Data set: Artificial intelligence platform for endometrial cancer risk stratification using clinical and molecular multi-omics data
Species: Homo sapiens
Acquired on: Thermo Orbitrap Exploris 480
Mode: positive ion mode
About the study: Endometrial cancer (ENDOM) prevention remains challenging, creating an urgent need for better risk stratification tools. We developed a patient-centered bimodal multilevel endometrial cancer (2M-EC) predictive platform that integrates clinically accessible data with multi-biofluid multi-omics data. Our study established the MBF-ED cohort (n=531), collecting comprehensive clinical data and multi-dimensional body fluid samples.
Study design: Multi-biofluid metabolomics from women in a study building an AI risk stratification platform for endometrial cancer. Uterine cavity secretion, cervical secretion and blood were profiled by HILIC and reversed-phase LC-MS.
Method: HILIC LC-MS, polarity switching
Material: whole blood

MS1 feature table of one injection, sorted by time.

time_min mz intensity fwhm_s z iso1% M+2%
0.98 161.132 5.8e5 7 - - -
0.98 288.199 5.7e5 5 - - -
0.98 247.181 5.4e5 18 - - -
0.98 474.365 5.3e5 13 - - -
1.00 595.493 2.3e6 22 - - -
1.00 391.357 2.1e6 32 1 28 -
1.00 705.487 2.0e6 5 2 82 -
1.00 551.395 1.5e6 7 2 42 -
1.00 640.551 1.3e6 16 1 47 -
1.00 91.054 8.4e5 29 - - -
1.00 419.352 6.2e5 36 - - -
1.01 277.105 8.8e5 13 - - -
1.01 261.222 7.7e5 30 - - -
1.01 601.479 7.0e5 32 - - -
1.01 374.363 6.4e5 7 - - -
1.02 256.264 1.4e6 7 - - -
1.02 288.290 1.0e6 5 - - -
1.02 549.451 9.0e5 36 - - -
1.02 533.383 5.4e5 32 - - -
1.03 207.110 3.8e6 16 1 13 -
1.03 327.201 3.6e6 23 - - -
1.03 282.279 3.2e6 3 1 20 -
1.03 618.479 2.8e6 38 - - -
1.03 387.145 1.2e6 4 - - -
1.03 596.496 1.0e6 27 - - -
1.03 300.290 7.9e5 4 - - -
1.03 214.180 6.8e5 9 - - -
1.03 613.446 6.6e5 25 - - -
1.03 284.207 6.6e5 13 - - -
1.03 404.172 6.4e5 5 - - -
1.03 365.158 6.3e5 36 - - -
1.04 346.331 4.8e6 9 1 19 -
1.04 344.228 3.2e6 21 1 18 -
1.04 435.347 2.8e6 22 1 41 -
1.04 261.131 2.2e6 16 - - -
1.04 332.331 1.8e6 5 - - -
1.04 595.421 1.3e6 9 1 30 -
1.04 517.388 1.2e6 34 - - -
1.04 223.084 8.0e5 14 - - -
1.04 592.464 6.8e5 40 - - -
